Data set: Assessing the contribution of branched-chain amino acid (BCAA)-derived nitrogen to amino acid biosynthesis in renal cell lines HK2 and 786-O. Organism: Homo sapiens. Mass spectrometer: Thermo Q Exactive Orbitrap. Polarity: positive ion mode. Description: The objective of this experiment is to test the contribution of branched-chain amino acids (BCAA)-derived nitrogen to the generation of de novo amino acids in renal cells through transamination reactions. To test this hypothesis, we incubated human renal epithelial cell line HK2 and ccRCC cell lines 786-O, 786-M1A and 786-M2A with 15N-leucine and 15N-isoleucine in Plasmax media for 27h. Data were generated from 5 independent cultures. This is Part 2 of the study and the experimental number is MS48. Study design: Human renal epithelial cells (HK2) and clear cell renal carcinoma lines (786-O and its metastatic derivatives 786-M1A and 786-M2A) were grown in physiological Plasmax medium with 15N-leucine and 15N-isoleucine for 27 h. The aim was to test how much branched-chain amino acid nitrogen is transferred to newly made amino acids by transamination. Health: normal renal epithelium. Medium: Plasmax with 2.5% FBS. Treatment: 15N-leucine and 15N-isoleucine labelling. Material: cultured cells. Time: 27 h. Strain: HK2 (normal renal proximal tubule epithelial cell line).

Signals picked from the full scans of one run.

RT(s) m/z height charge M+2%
930 237.910 9.7e4 - -
930 261.159 9.6e4 - -
934 132.076 6.8e5 - -
934 247.093 3.6e5 - -
934 392.286 1.3e5 - -
934 706.934 1.2e5 - -
934 137.065 9.4e4 - -
934 150.026 9.2e4 - -
936 158.092 1.3e5 - -
937 176.116 2.2e5 - -
937 618.569 2.1e5 - -
939 146.165 9.8e5 - -
939 290.185 1.0e5 - -
939 109.064 1.0e5 - -
939 130.097 1.0e5 - -
941 280.163 1.5e5 - -
941 283.164 1.3e5 - -
941 706.079 8.9e4 - -
943 252.162 3.9e5 2 -
944 172.132 1.2e5 - -
945 618.320 1.2e5 - -
947 335.156 1.4e5 - -
948 189.134 1.1e6 1 -
949 98.984 8.6e5 - -
950 264.158 1.2e5 - -
952 136.075 7.9e5 - -
952 141.050 2.5e5 - -
953 124.041 1.2e5 - -
953 706.793 1.1e5 - -
953 617.945 1.1e5 - -
953 338.265 1.1e5 - -
956 128.107 1.0e5 - -
958 617.820 9.7e4 - -
960 98.984 8.9e5 - -
960 177.054 2.9e5 - -
960 622.188 9.0e4 - -
961 252.996 8.1e5 1 -
961 217.106 7.2e5 - -
961 279.158 6.0e5 - -
961 223.096 1.8e5 - -
961 170.117 1.8e5 - -
961 147.983 1.7e5 - -
961 215.163 1.4e5 - -
961 212.063 1.2e5 - -
961 240.170 1.1e5 - -
961 180.101 1.1e5 - -
961 174.112 9.6e4 - -
962 257.148 1.2e5 - -
965 105.953 1.4e5 - -
966 706.649 9.6e4 - -
969 132.076 6.8e5 - -
971 710.930 2.2e5 - -
973 254.172 8.9e4 - -
974 166.046 1.2e5 - -
975 220.177 1.2e5 - -
977 284.196 1.3e5 - -
977 621.691 1.2e5 - -
979 98.984 8.3e5 - -
979 621.939 1.1e5 - -
979 114.055 9.8e4 - -
981 254.993 1.4e5 - -
982 234.133 2.5e5 - -
982 202.068 1.4e5 - -
982 617.946 9.9e4 - -
984 167.106 9.9e4 - -
986 215.023 1.0e5 - -
988 127.111 1.0e5 - -
990 332.004 4.0e5 - -
991 709.932 1.9e5 - -
991 618.071 1.4e5 - -
992 621.316 1.5e5 - -
992 618.196 1.4e5 - -
992 125.037 1.4e5 - -
992 140.021 1.3e5 - -
992 326.850 9.2e4 - -
993 166.064 1.5e5 - -
993 618.320 1.4e5 - -
993 707.220 1.1e5 - -
995 180.044 7.2e5 - -
995 157.028 1.9e5 - -
998 98.984 7.7e5 - -
1000 252.002 1.0e5 - -
1001 256.165 2.0e5 - -
1005 236.112 2.6e5 - -
1005 621.441 1.2e5 - -
1006 223.049 1.0e5 - -
1008 344.033 4.1e5 - -
1008 174.991 2.5e5 - -
1008 165.067 1.2e5 - -
1008 617.946 1.1e5 - -
1008 260.185 9.0e4 - -
1009 346.030 4.5e5 - -
1009 388.225 1.8e5 - -
1009 132.101 1.1e5 - -
1009 145.097 1.0e5 - -
1009 205.085 9.5e4 - -
1009 327.027 9.3e4 - -
1010 98.984 8.5e5 - -
1010 109.101 1.3e5 - -
1010 706.220 1.1e5 - -
1010 236.148 9.6e4 - -
1010 326.987 9.1e4 - -
1011 159.065 1.3e5 - -
1014 112.120 2.1e5 - -
1014 618.445 1.5e5 - -
1015 140.997 1.3e5 - -
1017 253.179 2.5e5 - -
1017 706.792 9.2e4 - -
1018 330.007 1.2e6 - -
1018 182.023 3.7e5 - -
1018 374.061 1.7e5 - -
1018 709.788 1.2e5 - -
1018 148.096 1.0e5 - -
1019 332.184 2.4e5 - -
1019 207.158 1.4e5 - -
1020 332.278 1.9e5 1 -
1020 121.966 1.1e5 - -
1020 116.001 1.1e5 - -
1020 247.226 9.5e4 - -
1022 97.991 1.1e6 - -
1022 241.154 9.3e5 1 -
1022 98.984 9.0e5 - -
1022 100.039 1.2e5 - -
1022 197.153 9.1e4 - -
1023 143.106 1.2e5 - -
1023 706.649 9.2e4 - -
1024 199.179 9.7e4 - -
1025 711.073 1.0e5 - -
1027 98.984 8.0e5 - -
1027 176.989 9.9e4 - -
1027 621.441 9.3e4 - -
1027 304.265 9.1e4 - -
1027 289.226 9.0e4 - -
1028 372.064 1.7e5 - -
1029 462.145 2.2e5 1 -
1029 151.111 1.0e5 - -
1029 130.966 1.0e5 - -
1029 98.981 9.5e4 - -
1031 143.039 3.7e5 - -
1031 325.176 1.5e5 - -
1031 621.814 1.1e5 - -
1031 119.039 1.0e5 - -
1032 232.039 1.9e5 - -
1032 252.048 1.3e5 - -
1035 124.041 1.0e5 - -
1036 316.187 2.9e5 - -
1036 228.006 1.0e5 - -
1037 137.983 4.8e5 - -
1037 122.006 1.3e5 - -
1037 208.001 1.2e5 - -
1037 301.140 1.1e5 - -
1038 89.059 1.2e5 - -
1038 177.976 1.2e5 - -
1038 201.109 1.1e5 - -
1040 162.928 6.5e5 - -
1040 142.948 5.5e5 - -
1040 256.058 5.4e5 - -
1040 166.974 5.1e5 - -
1040 136.949 4.9e5 - -
1040 203.955 4.8e5 - -
1040 296.050 2.8e5 - -
1040 173.078 2.8e5 - -
1040 96.957 2.7e5 - -
1040 253.058 2.4e5 - -
1040 350.229 2.3e5 - -
1040 120.972 1.6e5 - -
1040 257.135 1.4e5 - -
1040 199.093 9.6e4 - -
1041 215.124 6.2e5 1 -
1041 186.943 3.7e5 - -
1041 273.166 3.6e5 - -
1041 213.109 1.9e5 - -
1041 204.922 1.7e5 - -
1041 154.946 1.5e5 - -
1041 352.874 1.5e5 - -
1041 243.119 1.1e5 - -
1041 311.208 1.0e5 - -
1041 206.943 9.8e4 - -
1042 186.911 4.9e5 - -
1042 140.971 4.2e5 - -
1042 226.936 2.7e5 - -
1042 180.963 2.5e5 - -
1042 358.879 2.2e5 - -
1042 220.181 2.1e5 - -
1042 129.138 1.6e5 - -
1042 440.827 1.5e5 - -
1042 484.894 1.2e5 - -
1042 245.077 1.2e5 - -
1043 268.892 1.1e6 - -
1043 128.967 9.3e5 - -
1043 308.885 8.3e5 - -
1043 164.929 7.7e5 - -
1043 242.913 4.2e5 - -
1043 266.896 3.9e5 - -
1043 252.024 3.4e5 - -
1043 546.792 2.9e5 - -
1043 352.983 2.3e5 - -
1043 454.841 1.7e5 - -
1045 348.988 6.4e5 - -
1045 292.907 3.0e5 - -
